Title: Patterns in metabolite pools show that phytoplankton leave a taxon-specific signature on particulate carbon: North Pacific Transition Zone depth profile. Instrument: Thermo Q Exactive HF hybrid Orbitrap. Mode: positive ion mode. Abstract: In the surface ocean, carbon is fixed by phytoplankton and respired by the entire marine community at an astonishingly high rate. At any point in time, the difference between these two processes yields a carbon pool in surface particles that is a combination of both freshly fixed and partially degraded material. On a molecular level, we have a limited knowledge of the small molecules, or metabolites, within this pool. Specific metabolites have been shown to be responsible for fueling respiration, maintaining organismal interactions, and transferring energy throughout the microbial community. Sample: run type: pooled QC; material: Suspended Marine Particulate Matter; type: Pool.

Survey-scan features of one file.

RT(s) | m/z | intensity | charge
262 | 322.847 | 6.5e5 | -
262 | 442.869 | 3.1e5 | -
262 | 444.867 | 3.0e5 | -
273 | 268.104 | 1.4e6 | -
273 | 479.192 | 2.6e5 | 1
274 | 273.089 | 3.4e5 | 1
275 | 181.170 | 1.9e5 | -
286 | 136.062 | 3.3e6 | -
287 | 84.064 | 4.3e5 | -
288 | 137.065 | 2.2e5 | -
298 | 312.040 | 1.4e6 | -
298 | 292.014 | 4.7e5 | -
298 | 444.270 | 3.4e5 | -
299 | 373.093 | 2.6e5 | -
301 | 114.066 | 1.9e5 | -
313 | 184.073 | 1.9e5 | -
314 | 181.102 | 2.4e5 | -
322 | 154.053 | 4.5e5 | -
323 | 132.102 | 5.4e5 | -
324 | 199.180 | 1.9e5 | -
327 | 166.086 | 1.2e6 | -
327 | 120.081 | 8.6e5 | -
327 | 92.037 | 3.9e5 | -
330 | 83.061 | 9.2e6 | 1
331 | 96.045 | 1.9e5 | -
332 | 138.055 | 6.6e7 | 1
332 | 139.052 | 2.4e5 | -
336 | 174.022 | 7.6e5 | -
336 | 94.066 | 6.1e5 | -
336 | 97.076 | 4.4e5 | -
343 | 116.144 | 2.0e6 | 1
346 | 118.123 | 2.6e5 | -
357 | 137.046 | 3.6e5 | -
361 | 84.064 | 4.4e5 | -
376 | 400.244 | 4.8e5 | -
376 | 88.076 | 4.6e5 | -
376 | 383.218 | 3.9e5 | -
376 | 276.196 | 2.9e5 | -
376 | 241.155 | 2.0e5 | -
378 | 125.071 | 9.0e5 | -
379 | 95.024 | 2.0e5 | -
382 | 124.087 | 1.8e6 | -
382 | 125.082 | 6.3e5 | -
382 | 110.072 | 5.1e5 | -
384 | 232.118 | 1.4e6 | -
390 | 150.077 | 3.0e5 | -
390 | 137.046 | 1.9e6 | 1
391 | 111.056 | 4.4e5 | 1
398 | 228.098 | 2.7e5 | -
400 | 130.159 | 4.3e5 | -
400 | 145.105 | 2.5e5 | -
403 | 144.102 | 3.0e6 | -
407 | 132.102 | 3.7e6 | 1
408 | 431.003 | 2.0e5 | -
409 | 94.046 | 6.7e5 | -
410 | 151.144 | 1.5e7 | 1
410 | 401.124 | 2.7e6 | -
410 | 490.057 | 5.8e5 | -
410 | 179.024 | 4.2e5 | -
410 | 463.046 | 3.1e5 | -
410 | 267.957 | 2.3e5 | -
410 | 206.035 | 1.9e5 | -
411 | 76.076 | 1.2e8 | 1
411 | 77.073 | 5.0e5 | -
412 | 326.056 | 4.6e5 | -
413 | 285.144 | 3.0e6 | 1
413 | 656.253 | 3.3e5 | -
413 | 492.055 | 2.7e5 | -
413 | 402.128 | 2.4e5 | -
413 | 181.022 | 2.2e5 | -
413 | 269.955 | 2.1e5 | -
414 | 234.077 | 1.1e6 | -
414 | 429.005 | 4.2e5 | 1
414 | 184.064 | 3.0e5 | -
414 | 250.051 | 1.9e5 | -
415 | 414.989 | 1.9e5 | -
415 | 225.207 | 1.8e5 | -
416 | 445.166 | 6.3e5 | 1
417 | 213.123 | 4.1e5 | 1
419 | 112.051 | 6.1e6 | 1
422 | 157.097 | 8.5e5 | 1
422 | 160.097 | 2.0e5 | -
423 | 106.087 | 1.2e6 | 1
423 | 361.160 | 3.8e5 | 1
423 | 162.112 | 2.0e5 | -
425 | 96.064 | 4.1e5 | -
426 | 130.086 | 3.8e5 | -
427 | 61.040 | 1.1e6 | -
428 | 152.071 | 8.1e5 | -
428 | 88.076 | 4.7e5 | -
429 | 126.066 | 1.3e6 | -
431 | 112.087 | 3.7e6 | -
431 | 94.046 | 8.1e5 | -
431 | 136.087 | 2.4e5 | -
433 | 273.148 | 1.2e6 | -
433 | 150.058 | 5.9e5 | 1
433 | 111.056 | 4.8e5 | -
434 | 109.076 | 4.5e5 | -
434 | 179.005 | 4.0e5 | -
434 | 133.099 | 3.7e5 | -
